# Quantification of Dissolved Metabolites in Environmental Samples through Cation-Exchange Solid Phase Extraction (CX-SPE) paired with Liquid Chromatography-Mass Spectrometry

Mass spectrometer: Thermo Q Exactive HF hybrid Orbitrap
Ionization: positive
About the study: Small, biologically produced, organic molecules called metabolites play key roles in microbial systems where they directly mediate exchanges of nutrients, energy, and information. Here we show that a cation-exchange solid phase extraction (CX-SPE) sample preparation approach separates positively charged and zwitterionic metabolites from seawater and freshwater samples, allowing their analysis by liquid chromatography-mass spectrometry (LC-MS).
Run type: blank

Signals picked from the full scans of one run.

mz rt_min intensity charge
128.082 9.57 2.1e5 -
170.093 9.57 2.0e5 -
193.109 9.57 2.0e5 -
190.109 9.57 1.7e5 -
194.104 9.57 1.7e5 -
217.120 9.57 1.6e5 -
152.082 9.57 1.6e5 -
130.134 9.57 1.6e5 -
177.114 9.57 1.5e5 -
170.129 9.57 1.4e5 -
87.092 9.58 4.9e6 1
73.077 9.58 2.8e6 1
97.077 9.58 1.9e6 1
101.071 9.58 1.9e6 -
98.072 9.58 1.5e6 -
85.077 9.58 9.4e5 1
129.102 9.58 6.1e5 -
110.072 9.58 6.0e5 -
140.082 9.58 5.7e5 -
130.098 9.58 5.5e5 -
60.058 9.58 5.2e5 -
115.087 9.58 4.7e5 -
154.098 9.58 4.4e5 -
102.067 9.58 4.2e5 -
151.098 9.58 3.8e5 -
137.082 9.58 3.8e5 -
103.087 9.58 3.7e5 -
127.087 9.58 3.6e5 -
168.113 9.58 3.0e5 -
75.056 9.58 2.9e5 -
150.103 9.58 2.8e5 -
153.114 9.58 2.7e5 -
99.056 9.58 2.5e5 -
142.098 9.58 2.5e5 -
128.118 9.58 2.4e5 -
163.098 9.58 2.3e5 -
117.066 9.58 2.3e5 -
149.082 9.58 2.2e5 -
123.067 9.58 2.1e5 -
145.097 9.58 2.1e5 -
156.113 9.58 2.1e5 -
89.072 9.58 2.1e5 -
99.067 9.58 2.0e5 -
100.087 9.58 2.0e5 -
167.093 9.58 2.0e5 -
139.098 9.58 2.0e5 -
84.056 9.58 2.0e5 -
131.082 9.58 1.9e5 -
183.124 9.58 1.9e5 -
156.077 9.58 1.9e5 -
208.119 9.58 1.8e5 -
86.061 9.58 1.8e5 -
70.066 9.58 1.6e5 -
148.087 9.58 1.5e5 -
114.067 9.58 1.5e5 -
164.093 9.58 1.5e5 -
178.109 9.58 1.4e5 -
429.016 9.65 1.8e5 -
411.990 9.65 1.8e5 -
106.087 9.66 2.4e5 -
91.030 9.72 2.1e5 -
60.058 9.74 5.0e5 -
250.051 9.77 8.4e5 -
144.982 9.77 5.3e5 -
114.092 9.77 1.8e5 -
212.033 9.77 1.5e5 -
60.058 9.96 4.7e5 -
130.123 9.97 2.4e5 1
130.047 10.30 8.0e5 1
75.056 10.45 2.2e5 -
146.981 10.46 2.4e5 -
102.092 10.48 2.2e5 -
60.058 10.49 5.0e5 -
60.058 10.63 5.1e5 -
87.092 10.68 4.8e5 -
90.056 10.87 1.6e5 -
87.092 10.97 8.6e5 1
73.077 10.97 6.0e5 1
97.077 10.97 3.2e5 -
111.092 10.97 2.9e5 -
98.072 10.97 2.9e5 -
85.077 10.97 1.8e5 -
87.092 11.13 9.4e5 -
98.072 11.13 2.6e5 -
75.056 11.13 2.0e5 -
60.058 11.40 4.9e5 -
62.061 11.40 3.7e5 -
375.038 11.47 3.1e5 1
353.056 11.48 1.8e6 1
405.200 11.48 1.5e5 1
87.092 11.50 4.4e5 -
64.017 11.50 1.5e5 -
117.114 11.51 1.9e5 -
87.092 11.74 9.2e5 -
73.077 11.74 6.5e5 -
111.092 11.76 3.2e5 -
85.077 11.76 1.8e5 -
113.108 11.76 1.5e5 -
130.159 11.82 1.7e5 -
60.058 11.84 5.1e5 -
